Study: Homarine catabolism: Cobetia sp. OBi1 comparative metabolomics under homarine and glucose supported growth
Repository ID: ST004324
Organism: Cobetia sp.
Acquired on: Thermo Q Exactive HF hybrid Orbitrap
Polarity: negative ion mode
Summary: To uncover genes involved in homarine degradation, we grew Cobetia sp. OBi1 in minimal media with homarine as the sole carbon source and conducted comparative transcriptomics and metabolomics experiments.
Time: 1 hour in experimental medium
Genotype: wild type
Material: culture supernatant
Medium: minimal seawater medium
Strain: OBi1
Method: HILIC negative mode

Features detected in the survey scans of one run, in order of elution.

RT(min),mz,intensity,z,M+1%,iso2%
2.58,157.051,1.9e5,-,-,-
2.58,175.062,1.8e5,-,-,-
2.58,108.056,1.6e5,-,-,-
2.58,96.056,1.4e5,-,-,-
2.58,67.029,1.4e5,-,-,-
2.58,111.019,1.4e5,-,-,-
2.58,112.039,1.1e5,-,-,-
2.58,212.132,1.1e5,-,-,-
2.58,125.035,9.9e4,-,-,-
2.58,239.095,8.3e4,-,-,-
2.58,63.961,6.9e4,-,-,-
2.58,173.046,6.3e4,-,-,-
2.60,68.013,4.7e5,-,-,-
2.60,82.029,3.8e5,-,-,-
2.60,95.024,2.8e5,-,-,-
2.60,65.997,1.9e5,-,-,-
2.60,74.024,9.8e4,-,-,-
2.60,152.035,9.8e4,-,-,-
2.60,187.061,8.6e4,-,-,-
2.61,187.051,8.7e4,-,-,-
2.61,87.019,8.2e4,-,-,-
2.61,93.972,7.1e4,-,-,-
2.61,413.054,6.9e4,-,-,-
2.63,151.039,1.0e5,-,-,-
2.63,172.007,6.3e4,-,-,-
2.64,114.935,1.9e5,-,-,-
2.64,139.937,1.0e5,-,-,-
2.64,128.042,8.8e4,-,-,-
2.66,93.017,8.6e4,-,-,-
2.66,229.037,8.1e4,-,-,-
2.67,82.960,6.1e4,-,-,-
2.69,243.992,1.2e5,-,-,-
2.69,215.082,7.8e4,-,-,-
2.69,208.934,7.1e4,-,-,-
2.69,292.192,7.0e4,-,-,-
2.70,164.986,1.0e5,-,-,-
2.70,135.035,9.5e4,-,-,-
2.70,258.921,7.6e4,-,-,-
2.70,169.086,6.2e4,-,-,-
2.72,119.975,3.3e5,-,-,-
2.72,260.915,1.2e5,-,-,-
2.72,227.057,1.0e5,-,-,-
2.73,262.914,1.3e5,-,-,-
2.73,448.180,1.1e5,-,-,-
2.73,144.056,1.1e5,-,-,-
2.73,195.906,7.1e4,-,-,-
2.73,189.077,6.8e4,-,-,-
2.73,239.095,6.1e4,-,-,-
2.75,281.249,9.6e4,-,-,-
2.75,119.024,7.8e4,-,-,-
2.75,120.045,7.1e4,-,-,-
2.76,131.035,1.5e5,-,-,-
2.76,114.935,1.5e5,-,-,-
2.76,146.072,7.3e4,-,-,-
2.78,152.035,1.1e5,-,-,-
2.78,238.089,8.7e4,-,-,-
2.78,166.050,8.6e4,-,-,-
2.78,187.097,6.9e4,-,-,-
2.78,188.093,6.4e4,-,-,-
2.80,187.051,9.6e4,-,-,-
2.81,72.992,1.0e5,-,-,-
2.81,149.046,6.8e4,-,-,-
2.83,133.991,4.7e5,-,-,-
2.84,95.032,9.1e4,-,-,-
2.86,235.000,1.7e5,-,-,-
2.86,122.035,1.2e5,-,-,-
2.86,185.082,7.5e4,-,-,-
2.86,229.037,6.5e4,-,-,-
2.86,121.040,6.3e4,-,-,-
2.87,67.029,9.1e4,-,-,-
2.87,126.904,6.5e4,-,-,-
2.89,61.001,2.8e5,-,-,-
2.89,177.078,8.9e4,-,-,-
2.89,116.933,7.2e4,-,-,-
2.89,146.035,6.0e4,-,-,-
2.90,299.092,9.0e4,-,-,-
2.90,99.044,8.6e4,-,-,-
2.90,215.083,7.7e4,-,-,-
2.90,163.006,7.0e4,-,-,-
2.92,115.003,1.1e5,-,-,-
2.92,201.509,9.2e4,-,-,-
2.92,201.998,7.4e4,-,-,-
2.92,170.996,7.3e4,-,-,-
2.93,143.034,1.5e5,-,-,-
2.93,192.030,9.3e4,-,-,-
2.93,142.014,6.7e4,-,-,-
2.95,160.991,1.3e5,-,-,-
2.95,227.193,1.2e5,-,-,-
2.95,181.991,1.1e5,-,-,-
2.95,169.086,7.5e4,-,-,-
2.96,177.981,2.8e5,-,-,-
2.96,128.054,9.9e4,-,-,-
2.96,162.970,8.4e4,-,-,-
2.96,227.057,6.3e4,-,-,-
2.98,149.060,8.8e4,-,-,-
2.99,136.051,3.2e5,-,-,-
2.99,133.051,2.2e5,-,-,-
2.99,162.067,1.3e5,-,-,-
2.99,201.005,9.9e4,-,-,-
3.01,285.271,6.8e4,-,-,-
3.01,153.981,6.5e4,-,-,-
3.02,118.029,1.3e5,-,-,-
3.04,235.122,2.8e5,-,-,-
3.04,160.040,1.1e5,-,-,-
3.04,172.007,7.2e4,-,-,-
3.04,168.030,6.3e4,-,-,-
3.05,130.063,3.8e5,-,-,-
3.05,162.019,2.3e5,-,-,-
3.05,128.042,1.3e5,-,-,-
3.05,155.071,1.2e5,-,-,-
3.05,139.022,1.1e5,-,-,-
3.05,272.884,8.4e4,-,-,-
3.05,166.050,7.7e4,-,-,-
3.07,83.049,4.3e5,-,-,-
3.07,225.981,3.2e5,-,-,-
3.07,227.187,1.1e5,-,-,-
3.07,156.996,7.6e4,-,-,-
3.07,175.024,6.2e4,-,-,-
3.08,216.005,1.7e5,-,-,-
3.08,239.096,7.4e4,-,-,-
3.10,96.959,2.5e5,-,-,-
3.10,61.027,7.6e4,-,-,-
3.10,97.028,6.3e4,-,-,-
3.12,173.986,3.5e5,-,-,-
3.12,216.997,1.1e5,-,-,-
3.12,152.035,8.1e4,-,-,-
3.12,474.287,6.9e4,-,-,-
3.13,105.045,4.6e5,-,-,-
3.13,121.051,4.3e5,-,-,-
3.13,157.051,3.9e5,-,-,-
3.13,201.022,3.9e5,-,-,-
3.13,171.067,3.8e5,-,-,-
3.13,145.051,3.8e5,-,-,-
3.13,118.040,3.5e5,-,-,-
3.13,123.055,2.9e5,-,-,-
3.13,148.051,2.8e5,-,-,-
3.13,163.062,2.5e5,-,-,-
3.13,134.035,2.4e5,-,-,-
3.13,150.067,2.3e5,-,-,-
3.13,186.078,2.0e5,-,-,-
3.13,175.062,1.8e5,-,-,-
3.13,144.056,1.8e5,-,-,-
3.13,189.077,1.3e5,-,-,-
3.13,145.086,9.4e4,-,-,-
3.13,111.019,9.2e4,-,-,-
3.13,93.017,6.4e4,-,-,-
3.15,120.056,4.8e5,-,-,-
3.15,82.029,4.4e5,-,-,-
3.15,81.045,4.2e5,-,-,-
3.15,68.013,4.2e5,-,-,-
3.15,95.024,4.0e5,-,-,-
3.15,110.035,3.5e5,-,-,-
3.15,136.051,3.3e5,-,-,-
3.15,124.051,2.7e5,-,-,-
3.15,67.029,2.2e5,-,-,-
3.15,159.067,2.1e5,-,-,-
3.15,107.024,1.9e5,-,-,-
3.15,220.025,1.3e5,-,-,-
3.16,113.035,2.1e5,-,-,-
3.16,155.988,1.6e5,-,-,-
3.16,466.097,1.4e5,-,-,-
3.16,230.013,1.2e5,-,-,-
3.16,169.098,9.8e4,-,-,-
3.18,401.963,8.9e4,-,-,-
3.18,115.003,6.9e4,-,-,-
3.22,226.989,1.0e5,-,-,-
3.25,88.039,9.8e4,-,-,-
3.25,227.189,9.4e4,-,-,-
3.28,131.070,2.3e5,-,-,-
3.30,114.935,1.0e5,-,-,-
3.31,61.017,1.6e5,-,-,-
3.34,130.040,4.4e5,-,-,-
3.34,118.040,4.4e5,-,-,-
3.34,121.051,4.3e5,-,-,-
3.34,131.035,4.3e5,-,-,-
3.34,105.045,3.8e5,-,-,-
3.34,145.051,3.7e5,-,-,-
3.34,93.033,3.3e5,-,-,-
3.34,123.055,2.7e5,-,-,-
3.34,157.051,2.7e5,-,-,-
3.34,171.067,2.7e5,-,-,-
3.34,159.067,2.6e5,-,-,-
3.34,147.067,2.4e5,-,-,-
3.34,134.035,2.2e5,-,-,-
3.34,146.072,1.8e5,-,-,-
3.34,189.078,1.5e5,-,-,-
3.34,227.186,1.4e5,-,-,-
3.34,162.067,1.4e5,-,-,-
3.34,161.083,9.7e4,-,-,-
3.34,173.045,8.1e4,-,-,-
3.36,150.067,2.3e5,-,-,-
3.36,212.131,1.5e5,-,-,-
3.36,93.019,1.3e5,-,-,-
3.36,110.975,1.3e5,-,-,-
3.36,129.055,1.2e5,-,-,-
3.36,283.638,1.1e5,-,-,-
3.36,109.941,1.1e5,-,-,-
3.36,96.008,1.0e5,-,-,-
3.37,61.001,2.9e5,-,-,-
3.37,127.990,1.2e5,-,-,-
3.37,87.019,1.2e5,-,-,-
3.37,299.092,8.2e4,-,-,-
3.37,272.884,6.8e4,-,-,-
3.39,163.062,2.8e5,-,-,-
3.39,215.009,1.5e5,-,-,-
3.39,186.078,1.4e5,-,-,-
3.39,68.024,1.1e5,-,-,-
3.39,128.034,1.0e5,-,-,-
3.40,111.055,2.5e5,-,-,-
3.40,63.961,9.4e4,-,-,-
3.42,174.954,1.2e5,-,-,-
3.42,337.331,1.2e5,-,-,-
3.42,82.960,7.6e4,-,-,-
3.42,229.026,6.7e4,-,-,-
3.42,123.922,6.6e4,-,-,-
3.44,65.013,4.5e5,-,-,-
3.44,68.013,3.0e5,-,-,-
3.44,103.039,2.2e5,-,-,-
3.44,97.040,1.7e5,-,-,-
3.44,66.009,1.6e5,-,-,-
3.44,67.029,1.4e5,-,-,-
3.44,121.040,1.1e5,-,-,-
3.44,107.037,8.1e4,-,-,-
3.45,82.029,2.4e5,-,-,-
3.45,212.018,1.4e5,-,-,-
3.45,227.181,1.3e5,-,-,-
3.45,355.975,1.1e5,-,-,-
3.45,189.030,1.0e5,-,-,-
3.45,239.095,8.9e4,-,-,-
3.47,145.040,3.0e5,-,-,-
3.47,168.066,2.8e5,-,-,-
3.47,112.998,1.5e5,-,-,-
3.47,113.023,1.2e5,-,-,-
3.47,152.035,1.2e5,-,-,-
3.47,187.051,1.0e5,-,-,-
3.47,79.956,7.3e4,-,-,-
3.47,144.045,6.9e4,-,-,-
3.48,232.925,1.4e5,-,-,-
3.48,292.192,8.4e4,-,-,-
3.50,242.013,1.8e5,-,-,-
3.50,227.057,1.2e5,-,-,-
3.51,256.029,1.6e5,-,-,-
3.51,150.055,1.2e5,-,-,-
3.51,233.057,9.8e4,-,-,-
3.51,139.022,9.1e4,-,-,-
3.51,100.003,8.0e4,-,-,-
3.51,340.204,6.9e4,-,-,-
3.53,61.115,2.7e5,-,-,-
3.53,211.279,2.1e5,-,-,-
3.53,212.876,2.0e5,-,-,-
3.53,474.287,8.4e4,-,-,-
3.54,167.057,1.2e5,-,-,-
3.56,168.999,1.6e5,-,-,-
3.56,139.014,1.2e5,-,-,-
3.56,283.630,9.1e4,-,-,-
3.57,448.180,9.9e4,-,-,-
3.57,166.050,8.4e4,-,-,-
3.57,180.030,7.5e4,-,-,-
3.59,120.056,4.9e5,-,-,-
3.59,105.045,3.5e5,-,-,-
3.59,171.067,3.4e5,-,-,-
3.59,130.040,3.3e5,-,-,-
3.59,144.056,1.2e5,-,-,-
3.59,198.078,1.1e5,-,-,-
3.59,114.935,1.1e5,-,-,-
3.59,310.902,9.9e4,-,-,-
3.59,61.036,8.3e4,-,-,-
3.60,95.975,1.5e5,-,-,-
3.62,96.056,1.4e5,-,-,-
3.63,65.997,1.7e5,-,-,-
3.63,80.011,1.1e5,-,-,-
3.63,108.056,8.2e4,-,-,-
3.65,164.993,1.3e5,-,-,-
3.66,61.998,2.3e5,-,-,-
3.66,194.076,1.5e5,-,-,-
3.66,108.019,9.1e4,-,-,-
3.66,207.066,8.5e4,-,-,-
3.66,99.044,7.9e4,-,-,-
3.68,165.981,1.2e5,-,-,-
3.68,71.013,9.1e4,-,-,-
3.68,115.003,8.2e4,-,-,-
3.68,190.503,7.9e4,-,-,-
3.68,170.996,7.7e4,-,-,-
3.68,143.071,7.3e4,-,-,-
3.69,201.510,1.5e5,-,-,-
3.69,238.089,9.4e4,-,-,-
3.71,489.035,1.3e5,-,-,-
3.72,68.013,3.8e5,-,-,-
3.72,95.024,3.8e5,-,-,-
3.72,82.029,3.0e5,-,-,-
3.72,78.966,1.7e5,-,-,-
3.72,146.024,1.4e5,-,-,-
3.72,67.029,1.1e5,-,-,-
3.72,162.030,9.2e4,-,-,-
3.72,258.922,7.1e4,-,-,-
3.74,412.058,1.0e5,-,-,-
3.74,189.030,8.5e4,-,-,-
3.74,171.102,7.9e4,-,-,-
3.76,190.001,3.0e5,-,-,-
3.76,138.066,1.5e5,-,-,-
3.76,121.040,1.1e5,-,-,-
3.77,117.018,1.5e5,-,-,-
3.77,170.009,1.4e5,-,-,-
3.77,497.173,1.3e5,-,-,-
3.77,265.896,9.2e4,-,-,-
3.77,205.007,8.2e4,-,-,-
3.79,145.051,4.0e5,-,-,-
3.79,229.018,2.8e5,-,-,-
3.79,171.067,2.6e5,-,-,-
3.79,134.035,2.6e5,-,-,-
3.79,163.062,2.6e5,-,-,-
3.79,133.051,2.5e5,-,-,-
3.79,186.078,1.7e5,-,-,-
3.79,100.985,1.5e5,-,-,-
3.79,175.062,1.4e5,-,-,-
3.79,189.078,1.3e5,-,-,-
3.79,272.884,1.1e5,-,-,-
3.79,187.061,1.0e5,-,-,-
3.79,156.996,8.2e4,-,-,-
3.80,130.040,4.0e5,-,-,-
3.80,105.045,4.0e5,-,-,-
3.80,121.051,3.4e5,-,-,-
3.80,131.035,3.2e5,-,-,-
3.80,118.040,3.1e5,-,-,-
3.80,159.067,3.0e5,-,-,-
3.80,136.051,3.0e5,-,-,-
3.80,150.066,2.7e5,-,-,-
3.80,148.051,2.6e5,-,-,-
3.80,147.067,2.4e5,-,-,-
3.80,146.072,2.2e5,-,-,-
3.80,157.051,2.1e5,-,-,-
3.80,177.078,1.7e5,-,-,-
3.80,198.078,1.4e5,-,-,-
3.80,173.082,1.4e5,-,-,-
3.80,108.056,1.4e5,-,-,-
3.80,162.067,1.3e5,-,-,-
3.80,144.056,1.2e5,-,-,-
3.80,212.017,1.2e5,-,-,-
3.80,126.055,1.1e5,-,-,-
3.80,149.046,1.1e5,-,-,-
3.80,162.078,1.1e5,-,-,-
3.80,161.082,1.1e5,-,-,-
3.80,146.035,1.1e5,-,-,-
3.80,119.060,9.4e4,-,-,-
3.80,191.093,8.7e4,-,-,-
3.80,161.045,7.5e4,-,-,-
3.82,77.968,1.9e5,-,-,-
3.82,126.019,1.3e5,-,-,-
3.82,292.192,9.1e4,-,-,-
3.82,208.934,8.7e4,-,-,-
3.82,149.060,6.2e4,-,-,-
3.83,126.904,1.7e5,-,-,-
3.83,337.331,9.7e4,-,-,-
3.83,238.128,7.7e4,-,-,-
3.83,209.999,7.6e4,-,-,-
3.83,188.093,7.3e4,-,-,-
3.85,90.009,1.3e5,-,-,-
3.85,108.044,1.2e5,-,-,-
3.85,210.078,7.9e4,-,-,-
3.85,219.992,7.4e4,-,-,-
3.86,61.001,2.8e5,-,-,-
3.86,111.019,1.7e5,-,-,-
3.88,117.928,7.1e4,-,-,-
3.89,248.582,1.2e5,-,-,-
3.91,214.018,1.8e5,-,-,-
3.91,191.009,1.1e5,-,-,-
3.91,157.086,7.4e4,-,-,-
3.92,72.008,1.2e5,-,-,-
3.94,61.017,1.2e5,-,-,-
3.94,326.188,1.2e5,-,-,-
3.95,313.931,2.0e5,-,-,-
3.95,93.017,8.5e4,-,-,-
4.00,235.954,5.1e5,-,-,-
4.00,249.970,1.2e5,-,-,-
4.02,448.180,1.0e5,-,-,-
4.03,145.051,4.9e5,-,-,-
4.03,81.045,3.7e5,-,-,-
4.03,163.062,3.5e5,-,-,-
4.03,111.055,3.3e5,-,-,-
4.03,68.013,3.2e5,-,-,-
4.03,110.035,3.0e5,-,-,-
4.03,186.078,1.9e5,-,-,-
4.03,99.019,1.5e5,-,-,-
4.03,96.056,1.5e5,-,-,-
4.03,67.029,1.3e5,-,-,-
4.03,117.091,9.0e4,-,-,-
4.05,238.089,9.1e4,-,-,-
4.06,227.181,1.7e5,-,-,-
4.06,101.023,1.2e5,-,-,-
4.08,304.087,1.1e5,-,-,-
4.09,215.997,1.5e5,-,-,-
4.09,61.861,1.2e5,-,-,-
4.12,339.928,1.0e5,-,-,-
4.14,497.173,1.9e5,-,-,-
4.14,475.191,1.4e5,-,-,-
4.15,82.040,4.9e5,-,-,-
4.15,91.029,4.1e5,-,-,-
4.15,137.035,2.1e5,-,-,-
4.17,297.153,2.9e5,-,-,-
4.17,72.992,1.4e5,-,-,-
